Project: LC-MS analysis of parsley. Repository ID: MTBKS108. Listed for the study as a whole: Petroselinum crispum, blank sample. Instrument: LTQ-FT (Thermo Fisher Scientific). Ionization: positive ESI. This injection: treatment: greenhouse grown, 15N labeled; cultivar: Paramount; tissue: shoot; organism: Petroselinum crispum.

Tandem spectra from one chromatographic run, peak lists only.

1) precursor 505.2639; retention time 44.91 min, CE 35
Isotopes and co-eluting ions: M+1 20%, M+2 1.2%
#m/z Int.
487.3277 1.000
373.1935 0.334
473.3814 0.315
469.4155 0.284
486.6642 0.255
346.8962 0.193
474.1983 0.190
343.2274 0.159
315.0239 0.150
338.7973 0.145
339.4147 0.132
461.2622 0.127
353.1581 0.116
460.0954 0.111
301.1746 0.103
451.2467 0.101
357.0980 0.099
425.4171 0.098

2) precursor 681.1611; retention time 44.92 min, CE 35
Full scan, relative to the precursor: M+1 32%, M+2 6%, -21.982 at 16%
#m/z Int.
395.0571 1.000
517.0842 0.183
499.0251 0.140
231.0477 0.093
317.0439 0.054
213.0340 0.050
335.0767 0.042
273.0504 0.033
377.0186 0.031
255.1180 0.029
516.3654 0.028
359.2148 0.018
481.1384 0.017
351.1552 0.013
291.1234 0.013
353.1828 0.011
663.2563 0.010

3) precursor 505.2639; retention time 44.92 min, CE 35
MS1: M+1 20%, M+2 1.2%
#m/z Int.
453.1488 1.000
488.5294 0.904
377.0215 0.677
413.3729 0.562
146.8625 0.494
213.2082 0.392
404.2122 0.372
489.3443 0.364
181.1360 0.329
492.1159 0.327
476.4798 0.290
442.1320 0.288
468.0708 0.284
462.2036 0.269
360.3310 0.266
384.3990 0.263
463.3669 0.257
411.0228 0.247

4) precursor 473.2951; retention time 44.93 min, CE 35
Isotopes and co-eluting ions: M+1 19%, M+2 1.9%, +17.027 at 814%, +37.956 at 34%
#m/z Int.
430.2230 1.000
177.1873 0.885
147.0480 0.829
386.2083 0.774
265.0786 0.431
443.1120 0.395
148.0223 0.343
266.0729 0.337
178.1101 0.295
310.1953 0.289
221.0221 0.256
456.1836 0.248
429.4325 0.245
224.1242 0.241
279.9308 0.201
234.8534 0.200
309.1241 0.198
222.1076 0.190

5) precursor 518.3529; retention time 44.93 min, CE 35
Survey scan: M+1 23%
#m/z Int.
473.1036 1.000
177.0028 0.057
265.1086 0.055
385.0933 0.054
429.2903 0.045
220.9740 0.037
309.1270 0.037
353.1896 0.031
190.9021 0.030
500.1677 0.028
279.0274 0.027
234.9955 0.025
341.1347 0.016
415.3506 0.016
397.0082 0.016
367.0020 0.015
323.2053 0.014
501.2386 0.014

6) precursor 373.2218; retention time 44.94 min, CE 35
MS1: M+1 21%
#m/z Int.
211.0666 1.000
193.0741 0.270
135.0526 0.190
174.9934 0.155
118.9503 0.090
133.0421 0.024
109.1007 0.023
355.1726 0.022
345.0016 0.015
149.0058 0.011
239.0374 0.010

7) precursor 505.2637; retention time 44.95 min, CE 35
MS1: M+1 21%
#m/z Int.
488.1487 1.000
453.2744 0.584
376.9338 0.371
490.8174 0.289
470.1765 0.242
475.0445 0.178
374.0436 0.143
481.0355 0.137
471.1369 0.133
310.2783 0.109
303.0973 0.105
473.0661 0.101
320.8546 0.098
369.1684 0.098
327.0366 0.094
279.2475 0.089
325.3151 0.082
496.7508 0.081

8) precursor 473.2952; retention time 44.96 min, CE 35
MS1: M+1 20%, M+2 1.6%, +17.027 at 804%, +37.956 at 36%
#m/z Int.
430.2798 1.000
146.9633 0.869
456.0487 0.730
385.9345 0.441
429.3890 0.417
177.1804 0.341
310.0851 0.337
265.0889 0.326
147.9789 0.302
220.9263 0.281
265.8915 0.247
397.0620 0.237
279.8194 0.217
354.2220 0.212
253.1830 0.206
221.9122 0.201
254.0474 0.194
178.1141 0.192

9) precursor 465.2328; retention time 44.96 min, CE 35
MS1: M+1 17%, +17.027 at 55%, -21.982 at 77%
#m/z Int.
407.2560 1.000
303.0686 0.084
408.3772 0.073
447.1376 0.044
363.1336 0.027
345.2388 0.019

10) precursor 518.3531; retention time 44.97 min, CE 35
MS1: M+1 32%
#m/z Int.
473.1552 1.000
177.0885 0.086
265.0170 0.050
309.1091 0.044
429.1066 0.043
221.1640 0.039
353.1772 0.033
385.1783 0.032
500.1263 0.025
190.9891 0.024
341.1496 0.022
278.9039 0.019
323.0817 0.015
253.1133 0.014
415.2720 0.014
501.2116 0.014
454.9012 0.012
366.9412 0.012

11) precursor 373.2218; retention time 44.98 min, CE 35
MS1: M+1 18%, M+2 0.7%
#m/z Int.
211.0320 1.000
192.9770 0.241
175.1262 0.156
135.0947 0.139
119.0060 0.085
354.9311 0.043
132.9593 0.027
109.0299 0.019
345.1920 0.015

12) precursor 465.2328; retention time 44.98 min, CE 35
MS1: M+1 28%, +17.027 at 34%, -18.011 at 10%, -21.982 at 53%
#m/z Int.
407.2325 1.000
303.1234 0.135
408.2807 0.074
447.1540 0.066
363.1266 0.032
289.0817 0.028
429.1398 0.019
421.3095 0.016
345.1740 0.010

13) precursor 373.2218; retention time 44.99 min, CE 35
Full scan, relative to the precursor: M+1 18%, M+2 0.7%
#m/z Int.
212.1509 1.000
211.0510 0.471
194.0181 0.339
193.0932 0.181
176.1662 0.151
136.0264 0.110
120.0992 0.103
134.9520 0.080
119.0574 0.063
356.1787 0.029
312.3095 0.019
109.8527 0.016
107.9006 0.015
133.0262 0.015
342.3073 0.014
134.0325 0.012

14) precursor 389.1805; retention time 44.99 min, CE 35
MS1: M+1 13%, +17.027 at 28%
#m/z Int.
371.1452 1.000
271.1074 0.208
346.1967 0.117
353.2091 0.100
227.0727 0.096
209.0389 0.075
361.2460 0.069
343.1596 0.043
190.9550 0.041
257.1332 0.037
303.0821 0.036
188.9343 0.036
327.1889 0.030
230.8907 0.029
192.9392 0.028
333.1541 0.023
285.1302 0.021
364.8076 0.019

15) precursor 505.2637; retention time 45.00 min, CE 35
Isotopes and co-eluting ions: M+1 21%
#m/z Int.
489.2243 1.000
463.4590 0.231
445.4511 0.200
471.1517 0.200
332.1465 0.197
449.4824 0.183
395.3403 0.180
345.0127 0.160
326.9690 0.135
343.3246 0.129
373.1723 0.129
256.9872 0.122
338.9695 0.116
488.2575 0.115
411.7491 0.106
227.1430 0.103
425.5204 0.096
337.3261 0.094

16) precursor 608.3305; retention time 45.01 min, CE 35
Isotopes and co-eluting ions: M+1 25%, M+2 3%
#m/z Int.
554.9326 1.000
234.9970 0.064
590.2117 0.054
526.9816 0.051
293.0439 0.050
249.0008 0.047
279.0204 0.045
191.0328 0.041
337.0568 0.034
380.9993 0.032
422.9066 0.031
513.1426 0.028
203.0721 0.026
378.9474 0.025
572.5807 0.024
466.8988 0.024
323.0342 0.023
204.9690 0.023

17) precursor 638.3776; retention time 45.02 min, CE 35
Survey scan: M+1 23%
#m/z Int.
585.0599 1.000
235.0482 0.084
322.9108 0.076
279.0106 0.075
191.0044 0.068
543.1760 0.068
367.0453 0.058
411.0569 0.028
620.3046 0.018
542.4225 0.015
619.3095 0.012

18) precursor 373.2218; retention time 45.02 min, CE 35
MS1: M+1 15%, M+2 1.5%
#m/z Int.
212.1855 1.000
211.0532 0.576
193.9367 0.174
176.1464 0.159
135.9721 0.156
192.9102 0.145
135.1115 0.103
119.1054 0.086
120.0269 0.057
356.3294 0.057
175.1284 0.047
358.0631 0.024
256.8055 0.018
357.3089 0.014
145.8347 0.013
328.1723 0.012
251.9659 0.011
109.0652 0.010

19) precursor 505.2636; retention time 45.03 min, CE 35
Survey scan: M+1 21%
#m/z Int.
489.2140 1.000
463.3470 0.709
471.1642 0.348
345.2300 0.270
454.3177 0.222
447.2539 0.217
327.2640 0.167
331.2248 0.162
299.1776 0.138
374.9223 0.133
321.7905 0.121
433.7568 0.120
274.0902 0.116
404.3200 0.113
449.1610 0.112
320.6649 0.107
443.8548 0.100
479.2097 0.097

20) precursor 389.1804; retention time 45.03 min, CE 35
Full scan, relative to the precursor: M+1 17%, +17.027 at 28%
#m/z Int.
371.2025 1.000
271.0999 0.113
284.9710 0.110
346.1260 0.103
361.1958 0.097
226.8851 0.095
257.0678 0.088
353.2277 0.063
208.9954 0.054
329.1044 0.047
249.0350 0.046
300.8953 0.041
299.1448 0.035
273.1004 0.033
357.1481 0.033
191.1389 0.030
210.9381 0.030
314.7283 0.025

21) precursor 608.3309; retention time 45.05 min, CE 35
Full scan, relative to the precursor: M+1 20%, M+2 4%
#m/z Int.
555.0707 1.000
554.4478 0.224
235.0444 0.080
527.0184 0.065
293.1024 0.058
590.2682 0.057
279.0474 0.057
512.8937 0.054
249.0045 0.050
190.9848 0.050
337.0497 0.046
381.0551 0.043
323.0416 0.043
422.8920 0.036
572.3518 0.031
335.0223 0.031
379.0373 0.029
203.0609 0.028

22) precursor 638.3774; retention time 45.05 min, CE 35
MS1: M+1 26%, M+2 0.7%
#m/z Int.
585.0762 1.000
542.9841 0.097
235.0269 0.089
278.9187 0.088
323.0368 0.084
190.9635 0.074
367.0881 0.045
411.0856 0.036
455.0891 0.010
620.2278 0.010

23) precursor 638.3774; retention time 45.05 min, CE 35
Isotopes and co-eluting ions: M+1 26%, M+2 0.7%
#m/z Int.
586.1165 1.000
585.3448 0.214
621.2825 0.109
234.8144 0.069
278.8354 0.063
279.9159 0.058
236.0543 0.056
544.2923 0.051
190.9180 0.051
324.0239 0.050
543.6277 0.047
323.0233 0.045
577.2704 0.044
368.1470 0.040
595.3519 0.040
366.9791 0.033
192.0658 0.029
411.9618 0.023

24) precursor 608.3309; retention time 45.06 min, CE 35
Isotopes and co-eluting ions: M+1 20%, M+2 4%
#m/z Int.
555.9774 1.000
555.2308 0.144
591.2806 0.122
381.8508 0.056
235.0006 0.055
513.8044 0.051
280.0745 0.044
528.1996 0.042
191.0210 0.038
293.2164 0.032
338.0018 0.032
236.1541 0.032
511.8462 0.032
467.9900 0.032
323.1152 0.031
294.1182 0.030
423.9767 0.030
271.0881 0.029

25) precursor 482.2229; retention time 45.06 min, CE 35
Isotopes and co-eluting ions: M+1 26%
#m/z Int.
320.8989 1.000
338.7237 0.988
424.2335 0.855
320.1793 0.424
334.2562 0.301
454.2532 0.271
339.3787 0.244
436.3910 0.237
333.0490 0.214
306.2906 0.167
162.8720 0.166
463.3509 0.134
258.1154 0.129
384.1205 0.119
285.2687 0.114
439.9113 0.111
464.1967 0.105
310.1481 0.092

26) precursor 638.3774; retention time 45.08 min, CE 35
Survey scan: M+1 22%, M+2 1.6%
#m/z Int.
586.0936 1.000
585.1626 0.138
544.0316 0.083
621.1292 0.067
278.8965 0.056
577.2957 0.050
190.9878 0.049
234.9307 0.043
324.0243 0.041
280.0310 0.038
235.8955 0.037
323.0270 0.033
192.0023 0.029
367.2971 0.024
410.8047 0.018
543.2335 0.018
471.0799 0.017
412.2211 0.017

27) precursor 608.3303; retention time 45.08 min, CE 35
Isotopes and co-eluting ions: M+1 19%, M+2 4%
#m/z Int.
556.0970 1.000
555.1575 0.151
591.3071 0.087
528.0930 0.050
236.0257 0.042
234.8134 0.040
190.9971 0.040
513.8116 0.032
324.0710 0.031
248.9790 0.031
573.5116 0.030
293.0851 0.029
192.0535 0.028
338.1345 0.027
379.7842 0.025
322.8813 0.025
250.0809 0.023
423.9989 0.022

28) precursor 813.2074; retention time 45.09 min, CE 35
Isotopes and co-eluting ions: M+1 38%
#m/z Int.
520.0605 1.000
652.0684 0.798
519.1429 0.604
271.0771 0.481
272.0473 0.355
651.0507 0.338
434.1246 0.058
433.0151 0.039
566.1935 0.039
796.0399 0.039
476.1670 0.029
403.1320 0.027
404.2069 0.026
565.2816 0.020
475.1953 0.019
728.0750 0.016
682.2184 0.015
562.1375 0.014

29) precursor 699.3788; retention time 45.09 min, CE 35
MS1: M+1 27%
#m/z Int.
681.2270 1.000
649.1724 0.166
667.2844 0.098
655.1553 0.075
631.2032 0.049
523.0592 0.032
451.1176 0.027
663.1775 0.026
611.2165 0.024
541.1328 0.020
645.1732 0.018
567.2464 0.017
527.2330 0.016
613.2682 0.016
535.0472 0.016
353.1486 0.015
509.1865 0.015
537.1649 0.014

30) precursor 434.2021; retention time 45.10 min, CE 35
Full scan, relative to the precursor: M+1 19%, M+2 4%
#m/z Int.
413.3388 1.000
271.9945 0.756
271.0816 0.603
391.2232 0.572
416.1315 0.429
259.1428 0.427
126.9715 0.427
253.0815 0.419
353.2098 0.351
400.2258 0.298
399.1338 0.297
415.2316 0.292
265.3224 0.280
208.0235 0.277
359.2533 0.268
175.1440 0.246
389.3851 0.237
420.0775 0.217
